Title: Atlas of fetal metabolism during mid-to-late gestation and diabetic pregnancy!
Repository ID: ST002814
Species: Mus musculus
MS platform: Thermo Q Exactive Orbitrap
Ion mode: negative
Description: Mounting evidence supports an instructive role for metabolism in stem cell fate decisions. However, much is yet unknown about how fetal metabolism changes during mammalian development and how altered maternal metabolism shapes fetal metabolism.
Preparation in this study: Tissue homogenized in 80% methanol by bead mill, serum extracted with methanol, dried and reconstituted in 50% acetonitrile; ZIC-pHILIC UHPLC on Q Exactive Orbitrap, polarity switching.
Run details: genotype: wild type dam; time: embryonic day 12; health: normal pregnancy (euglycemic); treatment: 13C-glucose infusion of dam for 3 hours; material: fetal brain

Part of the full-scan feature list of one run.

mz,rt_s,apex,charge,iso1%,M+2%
305.0177,554,6.4e4,-,-,-
484.0146,554,6.2e4,-,-,-
348.0240,554,6.0e4,-,-,-
502.9494,554,5.9e4,-,-,-
336.8857,554,5.8e4,-,-,-
434.8623,554,5.6e4,-,-,-
250.9709,554,5.5e4,-,-,-
236.9868,554,5.1e4,-,-,-
74.0232,554,4.7e4,-,-,-
232.9012,554,3.3e4,-,-,-
146.0079,557,1.7e5,-,-,-
242.0329,557,1.7e5,-,-,-
380.0212,557,1.5e5,-,-,-
319.0422,557,1.0e5,1,26,-
535.0348,557,9.3e4,-,-,-
190.9502,557,5.3e4,-,-,-
426.9125,557,4.6e4,-,-,-
182.9737,557,3.8e4,-,-,-
461.0340,557,3.1e4,-,-,-
289.1144,561,2.7e5,1,22,12
368.9986,561,1.1e5,-,-,-
422.0245,561,1.1e5,-,-,-
182.0114,561,7.9e4,-,-,-
346.9465,561,7.4e4,-,-,-
228.9954,561,5.4e4,-,-,-
390.9532,561,5.1e4,-,-,-
328.9359,561,4.9e4,-,-,-
258.9768,561,4.9e4,-,-,-
387.0910,561,4.6e4,-,-,-
326.9722,561,4.6e4,-,-,-
195.9796,561,4.6e4,-,-,-
136.9605,561,4.5e4,-,-,-
120.5118,561,4.1e4,-,-,-
522.0377,561,3.7e4,-,-,-
158.9425,561,2.6e4,-,-,-
570.0620,564,2.6e5,-,-,-
415.0349,564,2.4e5,1,14,-
361.0069,564,2.0e5,-,-,-
184.0001,564,1.0e5,-,-,-
183.0276,564,9.8e4,-,-,-
283.0225,564,8.1e4,-,-,-
285.0294,564,7.9e4,-,-,-
135.0695,564,6.3e4,-,-,-
574.0754,564,5.6e4,1,46,-
587.0273,564,5.4e4,-,-,-
184.9666,564,5.0e4,-,-,-
404.0400,564,4.5e4,-,-,-
178.9019,564,4.4e4,-,-,-
219.9768,564,3.3e4,-,-,-
196.0106,564,3.0e4,-,-,-
206.9324,564,1.8e4,-,-,-
392.9900,567,1.9e5,-,-,-
425.0790,567,1.6e5,-,-,-
182.9550,567,9.4e4,-,-,-
196.0638,567,8.8e4,-,-,-
371.9449,567,8.7e4,-,-,-
283.5243,567,8.6e4,2,43,-
491.0446,567,8.4e4,-,-,-
183.0032,567,7.5e4,-,-,-
139.0133,567,7.4e4,-,-,-
195.9832,567,7.2e4,-,-,-
294.0456,567,6.1e4,-,-,-
97.4909,567,5.1e4,-,-,-
226.0015,567,5.1e4,-,-,-
374.0023,567,4.8e4,-,-,-
149.9851,567,3.8e4,-,-,-
353.9346,567,3.7e4,-,-,-
181.0129,567,3.6e4,-,-,-
196.0028,567,3.0e4,-,-,-
217.9727,567,3.0e4,-,-,-
701.9395,567,2.8e4,-,-,-
124.0425,567,2.7e4,-,-,-
125.0048,567,2.2e4,-,-,-
195.9725,567,2.0e4,-,-,-
249.1487,567,1.9e4,-,-,-
176.0186,570,1.5e5,-,-,-
79.9555,570,1.3e5,-,-,-
104.0338,570,6.9e4,-,-,-
723.9096,570,6.1e4,-,-,-
196.9899,570,6.0e4,-,-,-
369.9556,570,4.2e4,-,-,-
106.9792,570,4.1e4,-,-,-
206.9354,570,4.0e4,-,-,-
547.0015,570,3.5e4,-,-,-
273.9960,570,2.5e4,-,-,-
313.8710,570,1.9e4,-,-,-
90.9698,573,2.4e5,-,-,-
134.0456,573,2.4e5,-,-,-
625.9329,573,2.2e5,1,35,19
530.9652,573,2.0e5,1,37,-
372.0341,573,1.9e5,1,36,24
543.9327,573,1.8e5,1,22,-
241.0107,573,1.5e5,-,-,-
565.9586,573,1.5e5,2,38,-
264.9794,573,1.2e5,2,36,-
532.9730,573,1.2e5,1,29,-
158.9235,573,9.7e4,-,-,-
536.0669,573,8.3e4,-,-,-
770.4683,573,7.4e4,2,67,-
429.0302,573,6.8e4,-,-,-
392.9018,573,6.3e4,-,-,-
126.4975,573,4.9e4,-,-,-
195.9158,573,4.5e4,-,-,-
830.4444,573,4.5e4,-,-,-
196.0186,573,4.3e4,-,-,-
641.9097,573,4.3e4,-,-,-
431.0377,573,4.2e4,-,-,-
561.9429,573,3.9e4,-,-,-
538.9477,573,3.6e4,2,63,-
323.0275,573,3.4e4,-,-,-
158.9185,573,3.2e4,-,-,-
206.9811,573,2.7e4,-,-,-
123.9910,573,2.5e4,-,-,-
182.9438,573,2.1e4,-,-,-
830.9435,573,2.0e4,-,-,-
119.0334,573,1.8e4,-,-,-
276.9798,577,1.9e5,2,25,-
570.9611,577,1.7e5,1,25,-
545.9659,577,1.7e5,1,30,-
132.0287,577,1.7e5,-,-,-
284.9772,577,1.6e5,2,26,-
176.0380,577,1.2e5,-,-,-
528.4575,577,1.1e5,-,-,-
265.9833,577,9.5e4,2,24,-
134.9862,577,9.3e4,-,-,-
456.0200,577,8.8e4,-,-,-
781.4546,577,8.3e4,2,57,-
524.9594,577,6.9e4,-,-,-
529.4568,577,6.9e4,-,-,-
135.0339,577,6.3e4,-,-,-
500.9702,577,6.3e4,-,-,-
408.0103,577,6.0e4,-,-,-
308.9771,577,5.6e4,-,-,-
583.9631,577,5.6e4,-,-,-
407.0075,577,5.6e4,-,-,-
271.4632,577,4.5e4,-,-,-
135.0328,577,3.9e4,-,-,-
260.8586,577,3.8e4,-,-,-
312.4627,577,3.8e4,-,-,-
134.0354,577,3.0e4,-,-,-
748.0529,577,2.9e4,-,-,-
157.0490,577,2.9e4,-,-,-
200.9923,577,2.5e4,-,-,-
584.9361,577,2.2e4,-,-,-
239.0026,577,2.0e4,-,-,-
230.9850,577,1.5e4,-,-,-
262.0317,580,2.5e5,1,22,-
265.0416,580,1.8e5,-,-,-
318.9993,580,9.3e4,-,-,-
254.9902,580,9.2e4,-,-,-
576.9472,580,8.5e4,1,48,-
135.0462,580,6.3e4,-,-,-
467.0424,580,5.4e4,-,-,-
177.0415,580,5.4e4,-,-,-
766.0155,580,4.9e4,-,-,-
535.9454,580,4.9e4,2,52,-
310.9873,580,4.1e4,-,-,-
295.0230,580,4.0e4,-,-,-
230.9957,580,2.9e4,-,-,-
102.0626,580,2.1e4,-,-,-
220.1458,580,1.9e4,-,-,-
160.0236,580,1.5e4,-,-,-
356.9981,583,1.4e5,1,21,-
742.0659,583,1.0e5,1,29,-
549.9356,583,9.9e4,1,32,23
313.0337,583,9.2e4,1,19,-
282.0279,583,8.8e4,-,-,-
182.8957,583,8.3e4,-,-,-
373.0987,583,5.6e4,-,-,-
198.9869,583,3.5e4,-,-,-
309.5053,583,3.4e4,-,-,-
317.0976,583,3.1e4,-,-,-
480.9685,583,2.7e4,-,-,-
416.9645,583,2.6e4,-,-,-
792.4439,583,2.0e4,-,-,-
298.0029,583,1.8e4,-,-,-
200.0020,583,1.7e4,-,-,-
647.9143,586,6.3e4,1,32,-
349.0529,586,4.4e4,-,-,-
407.0516,586,3.9e4,-,-,-
275.0873,586,3.2e4,-,-,-
645.9201,586,3.0e4,-,-,-
587.9364,586,2.9e4,-,-,-
314.8790,586,2.7e4,-,-,-
750.1150,586,2.2e4,-,-,-
139.0054,586,2.0e4,-,-,-
129.9988,586,1.6e4,-,-,-
155.0083,586,1.5e4,-,-,-
571.9189,586,1.4e4,-,-,-
500.0809,589,2.1e5,1,17,-
274.1401,589,1.6e5,1,12,-
235.0449,589,8.3e4,-,-,-
302.1460,589,8.0e4,-,-,-
563.1108,589,6.2e4,-,-,-
393.0062,589,5.0e4,-,-,-
135.0711,589,4.2e4,-,-,-
149.0076,589,4.0e4,-,-,-
388.9642,589,3.8e4,-,-,-
339.0350,589,3.5e4,-,-,-
254.0330,589,2.4e4,-,-,-
565.9140,589,2.3e4,-,-,-
279.0347,589,2.0e4,-,-,-
237.9877,589,1.8e4,-,-,-
136.0137,589,1.8e4,-,-,-
215.0550,589,1.5e4,-,-,-
461.0256,592,1.4e5,-,-,-
118.9970,592,1.2e5,-,-,-
511.1031,592,9.1e4,-,-,-
443.0148,592,8.1e4,-,-,-
262.9620,592,4.2e4,-,-,-
297.0104,592,3.2e4,-,-,-
289.9938,592,2.5e4,-,-,-
238.0551,592,2.1e4,-,-,-
392.0757,592,2.1e4,-,-,-
663.8902,592,1.4e4,-,-,-
117.0542,592,1.4e4,-,-,-
489.0744,596,2.2e5,1,24,14
607.1721,596,1.6e5,1,26,-
325.0640,596,1.2e5,-,-,-
130.0313,596,9.5e4,-,-,-
187.9943,596,7.7e4,-,-,-
194.9046,596,5.3e4,-,-,-
216.9272,596,5.3e4,-,-,-
459.0643,596,5.1e4,-,-,-
492.0843,596,4.5e4,-,-,-
423.0404,596,4.4e4,-,-,-
495.1085,596,3.8e4,-,-,-
154.9735,596,3.8e4,-,-,-
288.0828,596,3.4e4,-,-,-
263.0410,596,2.6e4,-,-,-
260.1241,596,2.6e4,-,-,-
282.9615,596,2.3e4,-,-,-
475.0855,596,2.3e4,-,-,-
330.0219,599,1.3e5,-,-,-
182.9359,599,1.2e5,-,-,-
168.9797,599,1.0e5,-,-,-
195.0067,599,4.9e4,-,-,-
252.9233,599,4.2e4,-,-,-
303.0258,599,3.9e4,-,-,-
182.0083,599,2.5e4,-,-,-
226.9405,599,2.4e4,-,-,-
94.9690,599,2.4e4,-,-,-
180.9509,599,2.3e4,-,-,-
196.9276,599,1.8e4,-,-,-
166.9559,599,1.5e4,-,-,-
140.9641,599,1.4e4,-,-,-
259.0122,599,1.4e4,-,-,-
130.0405,599,1.3e4,-,-,-
211.9953,602,2.0e5,-,-,-
338.0651,602,1.3e5,-,-,-
390.9800,602,4.5e4,-,-,-
505.0754,602,3.6e4,-,-,-
618.5375,602,2.9e4,-,-,-
172.0237,602,1.3e4,-,-,-
236.0223,606,2.6e5,-,-,-
289.0669,606,2.0e5,-,-,-
200.9850,606,1.4e5,-,-,-
313.0029,606,1.4e5,-,-,-
731.0997,606,1.3e5,1,26,-
569.5494,606,9.0e4,2,57,-
655.1077,606,7.7e4,-,-,-
271.0562,606,5.4e4,-,-,-
580.5398,606,3.7e4,-,-,-
184.9516,606,3.2e4,-,-,-
93.0162,606,2.1e4,-,-,-
246.0245,606,1.8e4,-,-,-
93.0331,606,1.8e4,-,-,-
747.0690,606,1.6e4,-,-,-
174.0394,606,1.4e4,-,-,-
381.2017,606,1.3e4,-,-,-
667.0622,609,2.1e5,1,60,50
182.9547,609,9.9e4,-,-,-
917.2175,609,6.6e4,-,-,-
649.0959,609,6.4e4,1,44,31
380.0138,609,5.7e4,-,-,-
333.0273,609,5.6e4,2,34,-
203.0422,609,3.5e4,-,-,-
966.2049,609,3.5e4,2,79,-
318.0928,609,3.5e4,-,-,-
822.2294,609,3.4e4,-,-,-
152.7869,609,3.3e4,-,-,-
312.0067,609,3.3e4,-,-,-
393.0784,609,3.1e4,-,-,-
304.0599,609,3.1e4,-,-,-
152.5331,609,2.7e4,-,-,-
70.3482,609,2.5e4,-,-,-
184.0600,609,2.4e4,-,-,-
223.0085,609,2.2e4,-,-,-
334.0252,609,2.1e4,-,-,-
272.0879,609,2.1e4,-,-,-
88.9759,609,1.9e4,-,-,-
138.0181,609,1.8e4,-,-,-
807.0953,609,1.6e4,-,-,-
588.0727,612,2.3e5,1,25,8
320.0610,612,1.3e5,1,34,30
353.0032,612,1.3e5,-,-,-
182.9905,612,1.1e5,-,-,-
611.0902,612,8.2e4,-,-,-
254.9807,612,6.2e4,-,-,-
132.9934,612,5.6e4,-,-,-
267.0378,612,5.5e4,-,-,-
293.5330,612,5.0e4,-,-,-
307.1501,612,4.3e4,-,-,-
205.0339,612,3.7e4,-,-,-
175.9973,612,3.5e4,-,-,-
116.9814,612,3.4e4,-,-,-
156.0035,612,2.8e4,-,-,-
682.1096,612,2.6e4,-,-,-
184.9530,612,2.5e4,-,-,-
182.9413,612,2.0e4,-,-,-
159.0649,612,1.7e4,-,-,-
235.0085,612,1.5e4,-,-,-
744.0814,615,2.1e5,1,26,10
262.9524,615,1.6e5,-,-,-
371.5368,615,1.4e5,2,27,-
209.9746,615,1.2e5,-,-,-
270.9381,615,1.1e5,-,-,-
356.3860,615,9.8e4,3,43,-
200.9641,615,9.4e4,-,-,-
110.9684,615,5.8e4,-,-,-
554.1206,615,5.6e4,-,-,-
182.9793,615,3.3e4,-,-,-
182.9470,615,2.9e4,-,-,-
184.8949,615,2.5e4,-,-,-
269.9418,615,2.4e4,-,-,-
267.2884,615,2.0e4,-,-,-
720.1062,615,1.8e4,-,-,-
128.9664,615,1.7e4,-,-,-
175.0234,615,1.7e4,-,-,-
94.9822,615,1.3e4,-,-,-
261.0719,619,2.7e5,1,11,-
186.9636,619,1.2e5,-,-,-
287.9523,619,8.4e4,-,-,-
304.5519,619,8.3e4,2,32,-
714.2418,619,6.4e4,-,-,-
366.9253,619,6.1e4,-,-,-
183.0306,619,5.7e4,-,-,-
465.9803,619,5.4e4,-,-,-
228.9201,619,4.6e4,-,-,-
289.9481,619,3.9e4,-,-,-
340.9292,619,3.1e4,-,-,-
348.9150,619,3.1e4,-,-,-
753.0805,619,2.7e4,-,-,-
304.0777,619,2.5e4,-,-,-
243.4711,619,2.4e4,-,-,-
180.9799,619,2.3e4,-,-,-
138.9860,619,2.2e4,-,-,-
290.9455,619,2.1e4,-,-,-
812.2141,619,2.1e4,-,-,-
150.9609,619,1.9e4,-,-,-
546.0721,619,1.6e4,-,-,-
252.4767,619,1.6e4,-,-,-
201.1344,622,1.3e5,-,-,-
246.0609,622,1.2e5,-,-,-
247.0562,622,1.1e5,-,-,-
169.9837,622,7.2e4,-,-,-
208.9362,622,5.7e4,-,-,-
244.9514,622,3.8e4,-,-,-
88.9640,622,3.8e4,-,-,-
300.0383,622,3.1e4,-,-,-
229.0456,622,2.7e4,-,-,-
241.2163,622,1.4e4,-,-,-
118.9405,625,2.5e5,-,-,-
252.9138,625,1.9e5,-,-,-
344.0279,625,1.3e5,-,-,-
348.9013,625,9.8e4,-,-,-
216.9173,625,7.8e4,-,-,-
308.0469,625,7.2e4,-,-,-
267.9516,625,6.8e4,-,-,-
158.9330,625,6.6e4,-,-,-
96.9330,625,4.4e4,-,-,-
395.0863,625,4.2e4,-,-,-
176.9252,625,3.7e4,-,-,-
152.9161,625,3.0e4,-,-,-
136.9385,625,2.8e4,-,-,-
134.9144,625,2.2e4,-,-,-
401.0491,625,2.1e4,-,-,-
254.9112,625,2.0e4,-,-,-
195.9256,629,1.1e5,-,-,-
196.9301,629,1.1e5,-,-,-
182.9371,629,1.0e5,-,-,-
302.9653,629,6.5e4,-,-,-
282.9522,629,6.4e4,-,-,-
306.9967,629,6.1e4,-,-,-
272.9135,629,5.5e4,-,-,-
97.9579,629,5.1e4,-,-,-
254.9028,629,4.9e4,-,-,-
320.9756,629,3.8e4,-,-,-
271.9240,629,3.7e4,-,-,-
182.9297,629,3.5e4,-,-,-
304.9809,629,2.1e4,-,-,-
183.0278,632,8.1e4,-,-,-
254.9900,632,6.7e4,-,-,-
352.9571,632,5.8e4,-,-,-
602.9036,632,5.1e4,-,-,-
182.9931,632,4.0e4,-,-,-
275.0164,632,3.4e4,-,-,-
624.8880,632,2.8e4,-,-,-
273.0009,632,2.6e4,-,-,-
78.9575,635,2.3e5,-,-,-
